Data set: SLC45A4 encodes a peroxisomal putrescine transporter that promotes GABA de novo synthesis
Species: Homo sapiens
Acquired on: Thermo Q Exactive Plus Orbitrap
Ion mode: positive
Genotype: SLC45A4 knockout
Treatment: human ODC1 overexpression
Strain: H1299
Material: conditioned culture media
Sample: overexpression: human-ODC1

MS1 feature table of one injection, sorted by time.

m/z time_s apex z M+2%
116.046 205 1.1e5 - -
139.062 205 1.1e5 - -
113.035 205 7.6e4 - -
158.056 205 7.0e4 - -
250.057 206 1.2e5 - -
718.022 206 9.7e4 - -
143.057 206 9.2e4 - -
720.020 206 7.4e4 - -
223.046 206 6.1e4 - -
141.066 206 4.8e4 - -
152.057 206 1.6e5 - -
241.095 206 8.6e4 - -
222.062 206 5.7e4 - -
111.067 206 4.7e4 - -
221.078 207 1.9e5 - -
113.046 207 1.2e5 - -
232.066 207 6.0e4 - -
179.057 207 5.5e4 - -
130.061 207 5.4e4 - -
328.212 207 5.4e4 - -
153.091 207 5.3e4 - -
156.102 207 4.8e4 - -
84.056 207 4.3e4 - -
156.040 207 2.0e5 - -
178.072 207 5.1e4 - -
209.129 207 4.9e4 - -
182.067 207 1.3e5 - -
183.051 207 1.2e5 - -
174.957 207 9.0e4 - -
243.064 207 5.7e4 - -
234.170 207 5.4e4 - -
344.207 207 5.2e4 - -
722.017 207 4.6e4 - -
368.425 207 4.3e4 - -
140.046 208 8.3e4 - -
188.128 208 5.7e4 - -
194.998 208 5.5e4 - -
297.217 208 1.2e5 - -
269.089 208 5.5e4 - -
256.264 208 5.5e4 - -
202.144 208 4.6e4 - -
206.101 209 1.0e5 - -
189.074 209 8.2e4 - -
187.058 209 5.0e4 - -
235.118 209 4.8e4 - -
158.981 209 4.5e4 - -
159.092 209 1.9e5 - -
249.050 209 1.6e5 - -
210.041 209 4.3e4 - -
211.984 210 5.4e4 - -
80.949 210 1.9e5 - -
214.943 210 8.9e4 - -
226.144 210 5.8e4 - -
557.915 211 1.0e5 - -
201.073 211 9.8e4 - -
589.962 211 5.3e4 - -
338.108 211 4.5e4 - -
668.823 211 4.4e4 - -
613.945 211 4.3e4 - -
593.905 211 5.2e4 - -
496.304 211 5.1e4 - -
304.285 211 4.3e4 - -
231.084 212 1.3e5 - -
264.061 212 1.0e5 - -
216.940 212 6.5e4 - -
322.213 212 4.9e4 - -
366.140 212 4.6e4 - -
200.201 212 4.6e4 - -
269.016 212 1.2e5 - -
232.023 212 6.8e4 - -
197.961 212 5.2e4 - -
233.005 213 4.4e4 - -
126.066 214 4.6e4 - -
593.938 214 7.5e4 - -
589.962 214 5.6e4 - -
573.912 214 5.4e4 - -
533.886 214 5.2e4 - -
564.360 214 4.6e4 - -
577.872 214 4.3e4 - -
610.932 214 9.9e4 - -
275.110 214 7.3e4 - -
130.098 218 6.5e4 - -
589.962 218 5.9e4 - -
593.905 218 5.8e4 - -
533.886 218 5.1e4 - -
586.964 218 4.7e4 - -
135.114 219 9.7e4 - -
159.970 219 9.1e4 - -
157.974 221 2.1e5 - -
138.055 221 1.0e5 - -
201.997 221 6.2e4 - -
593.904 221 4.8e4 - -
154.005 221 4.2e4 - -
176.997 222 1.4e5 - -
204.994 223 9.5e4 - -
103.055 223 7.2e4 - -
168.138 223 4.3e4 - -
181.015 223 1.2e5 - -
121.084 223 9.1e4 - -
216.028 223 7.5e4 - -
119.086 223 4.4e4 - -
240.028 224 1.8e5 - -
183.010 224 4.9e4 - -
496.304 224 4.6e4 - -
202.001 224 1.2e5 - -
115.076 224 4.5e4 - -
312.165 224 4.2e4 - -
478.860 224 1.7e5 - -
199.039 224 1.2e5 - -
141.984 224 1.2e5 - -
242.023 224 7.7e4 - -
593.905 224 5.1e4 - -
267.172 225 4.4e4 - -
146.019 225 4.9e4 - -
74.061 225 4.3e4 - -
270.074 226 5.3e4 - -
129.019 226 5.0e4 - -
139.087 226 4.6e4 - -
158.013 226 4.7e4 - -
225.196 226 4.3e4 - -
305.158 226 4.3e4 - -
395.239 227 4.4e4 - -
495.869 227 1.2e5 - -
183.062 227 5.3e4 - -
184.003 227 4.6e4 - -
256.014 227 1.8e5 - -
567.942 227 1.6e5 - -
595.914 227 1.5e5 1 -
593.938 227 1.5e5 - -
573.912 227 1.4e5 - -
610.931 227 1.4e5 - -
512.896 227 1.3e5 - -
577.872 227 1.2e5 - -
657.944 227 1.1e5 - -
586.964 227 1.0e5 - -
611.945 227 9.1e4 - -
668.823 227 9.0e4 - -
617.887 227 9.0e4 - -
556.886 227 7.7e4 - -
616.918 227 6.0e4 - -
600.923 227 5.9e4 - -
223.058 227 5.1e4 - -
295.159 227 4.5e4 - -
533.886 228 1.2e5 - -
593.905 228 5.4e4 - -
195.186 228 4.8e4 - -
551.917 228 4.4e4 - -
258.030 228 5.0e4 - -
312.165 228 4.9e4 - -
259.075 228 4.2e4 - -
205.994 229 4.4e4 - -
112.113 231 4.4e4 - -
610.932 232 1.1e5 - -
185.021 232 8.1e4 - -
593.904 232 5.4e4 - -
403.101 232 4.5e4 - -
200.034 232 1.4e5 - -
239.978 232 9.8e4 - -
180.979 232 6.6e4 - -
243.083 232 5.0e4 - -
184.046 232 4.8e4 - -
139.018 232 4.6e4 - -
222.005 232 2.1e5 - -
280.954 232 5.4e4 - -
488.395 232 5.4e4 - -
242.053 232 4.8e4 - -
166.055 232 4.6e4 - -
140.068 232 4.5e4 - -
198.149 232 4.2e4 - -
184.057 233 5.6e4 - -
146.980 233 6.4e4 - -
203.996 233 6.7e4 - -
229.048 235 7.4e4 - -
205.048 235 6.5e4 - -
262.982 235 4.7e4 - -
556.886 235 8.9e4 - -
685.850 235 5.6e4 - -
199.999 236 5.5e4 - -
174.149 236 4.3e4 - -
548.364 236 4.3e4 - -
73.029 237 4.2e4 - -
240.181 237 6.6e4 - -
335.182 239 8.1e4 - -
87.100 239 1.3e5 - -
401.208 239 1.9e5 - -
201.976 239 4.2e4 - -
721.507 240 4.7e4 - -
567.942 240 1.9e5 - -
586.964 240 1.1e5 - -
495.869 240 1.1e5 - -
574.939 240 1.1e5 - -
612.961 240 8.9e4 - -
342.239 240 6.0e4 - -
363.118 240 5.6e4 - -
373.175 240 5.0e4 - -
584.859 240 4.8e4 - -
457.304 240 4.7e4 - -
504.338 240 4.5e4 - -
581.919 240 2.2e5 - -
533.886 240 1.2e5 - -
610.932 240 1.2e5 - -
598.945 240 5.7e4 - -
611.943 241 8.6e4 - -
593.904 241 7.9e4 - -
173.129 241 1.5e5 - -
402.212 241 5.2e4 - -
542.894 241 4.9e4 - -
430.265 241 4.9e4 - -
133.099 241 5.3e4 - -
132.054 241 4.6e4 - -
378.129 243 5.2e4 - -
302.197 245 6.0e4 - -
138.030 246 4.6e4 - -
581.919 247 1.9e5 - -
643.929 247 1.5e5 - -
657.945 247 1.5e5 - -
562.895 247 9.5e4 - -
521.867 247 8.2e4 - -
89.048 247 7.6e4 - -
407.284 247 7.1e4 - -
322.186 247 6.1e4 - -
183.161 247 4.3e4 - -
610.931 247 1.0e5 - -
581.898 247 9.4e4 - -
496.305 247 6.2e4 - -
448.266 247 5.3e4 - -
296.171 247 4.8e4 - -
145.134 247 4.4e4 - -
250.165 248 7.4e4 - -
606.871 248 4.6e4 - -
120.104 248 4.5e4 - -
123.069 248 5.4e4 - -
393.265 250 4.8e4 - -
85.040 250 4.2e4 - -
121.125 251 7.4e4 - -
437.291 252 5.5e4 - -
125.071 253 1.7e5 - -
100.051 253 7.6e4 - -
598.928 253 5.6e4 - -
293.196 253 5.1e4 - -
268.212 253 4.3e4 - -
172.058 253 1.0e5 - -
200.201 253 5.6e4 - -
368.425 253 4.8e4 - -
323.197 253 4.6e4 - -
239.089 253 1.3e5 - -
148.114 253 1.2e5 - -
388.212 253 7.8e4 - -
99.056 253 7.7e4 - -
182.139 253 5.0e4 - -
174.113 253 4.9e4 - -
196.155 253 4.6e4 - -
161.081 253 4.3e4 - -
128.954 254 8.6e4 - -
141.066 254 6.3e4 - -
242.100 254 5.3e4 - -
194.147 254 7.9e4 - -
166.098 254 7.4e4 - -
213.160 254 4.9e4 - -
141.102 254 4.6e4 - -
163.100 254 4.6e4 - -
276.003 254 4.3e4 - -
163.983 254 4.2e4 - -
243.083 255 4.3e4 - -
446.260 255 5.0e4 - -
225.196 256 4.8e4 - -
233.005 257 4.3e4 - -
116.082 257 4.3e4 - -
233.079 257 1.2e5 - -
368.265 257 4.2e4 - -
353.117 257 1.6e5 - -
192.123 257 1.0e5 - -
183.077 257 5.6e4 - -
127.062 257 5.1e4 - -
629.913 259 7.8e4 - -
574.913 259 6.5e4 - -
119.086 259 4.3e4 - -
106.087 260 1.6e5 - -
482.406 260 4.5e4 - -
198.186 260 6.3e4 - -
324.275 260 5.0e4 - -
101.071 260 2.4e5 - -
90.092 260 1.6e5 - -
402.234 260 8.3e4 - -
157.170 260 5.3e4 - -
127.123 260 4.4e4 - -
256.264 261 4.9e4 - -
267.180 261 4.5e4 - -
569.881 261 2.3e5 - -
538.897 261 2.0e5 - -
550.875 261 1.2e5 - -
572.893 261 1.1e5 - -
509.847 261 6.6e4 - -
581.918 261 5.7e4 - -
521.867 261 5.3e4 - -
291.253 262 4.6e4 - -
221.140 262 1.1e5 - -
169.127 262 5.4e4 - -
265.177 263 1.3e5 - -
197.968 263 4.5e4 - -
393.298 264 1.5e5 - -
129.077 264 1.4e5 - -
385.210 264 1.1e5 - -
543.901 265 2.5e5 - -
234.134 265 1.2e5 - -
555.866 265 8.6e4 - -
264.254 265 6.7e4 - -
529.886 265 6.4e4 - -
581.897 265 6.3e4 - -
363.118 265 5.6e4 - -
509.847 265 5.6e4 - -
615.940 265 5.2e4 - -
158.191 265 5.1e4 - -
598.927 265 5.1e4 - -
378.129 265 5.1e4 - -
74.061 265 4.5e4 - -
588.959 265 4.2e4 - -
574.912 265 6.8e4 - -
191.128 265 4.5e4 - -
103.087 266 1.1e5 - -
111.067 266 8.5e4 - -
284.295 266 4.4e4 - -
145.097 267 1.0e5 - -
392.265 267 9.5e4 - -
252.181 267 5.1e4 - -
230.175 267 4.7e4 - -
219.110 267 1.5e5 - -
399.178 267 1.4e5 - -
358.207 267 1.4e5 - -
306.264 267 6.3e4 - -
474.249 267 5.6e4 - -
267.196 267 4.9e4 - -
95.025 267 4.3e4 - -
93.022 267 5.9e4 - -
247.227 267 5.7e4 - -
157.084 267 4.9e4 - -
210.185 267 4.6e4 - -
84.056 268 8.2e4 - -
101.060 268 6.5e4 - -
120.102 268 5.5e4 - -
133.099 268 6.9e4 - -
415.278 268 5.5e4 - -
226.144 268 8.9e4 - -
130.061 268 5.6e4 - -
112.113 268 5.3e4 - -
266.160 268 4.6e4 - -
441.298 268 4.5e4 - -
249.206 268 4.3e4 - -
245.095 269 7.6e4 - -
107.071 269 5.5e4 - -
176.066 269 4.7e4 - -
225.196 269 4.4e4 - -
197.968 269 4.4e4 - -
257.100 269 2.5e5 - -
167.013 269 1.5e5 - -
89.072 269 1.0e5 - -
181.134 269 6.6e4 - -
89.108 269 6.5e4 - -
332.183 269 4.6e4 - -
143.082 269 4.4e4 - -
207.159 269 1.0e5 - -
134.106 269 8.7e4 - -
177.038 269 7.0e4 - -
234.170 269 5.6e4 - -
121.040 269 5.5e4 - -
205.033 269 5.1e4 - -
222.113 269 4.8e4 - -
264.181 269 4.4e4 - -
202.144 270 6.0e4 - -
174.149 270 5.7e4 - -
204.102 270 5.3e4 - -
272.259 270 4.3e4 - -
100.087 270 8.5e4 - -
185.129 270 5.9e4 - -
155.076 270 5.4e4 - -
297.155 270 5.0e4 - -
280.175 270 4.6e4 - -
269.090 270 4.4e4 - -
219.134 270 1.7e5 - -
206.139 270 1.2e5 - -
168.077 270 6.0e4 - -
153.103 270 5.6e4 - -
184.986 270 5.3e4 - -
198.149 270 5.0e4 - -
210.113 270 4.7e4 - -
194.154 271 8.2e4 - -
192.138 271 6.3e4 - -
222.149 271 5.2e4 - -
75.101 271 4.2e4 - -
372.223 271 9.9e4 - -
156.102 271 6.4e4 - -
72.082 271 5.3e4 - -
128.071 271 4.8e4 - -
315.123 271 2.1e5 - -
156.139 271 1.9e5 - -
200.128 271 1.1e5 - -
244.191 271 1.0e5 - -
235.154 271 8.6e4 - -
419.316 271 8.2e4 - -
235.118 271 7.7e4 - -
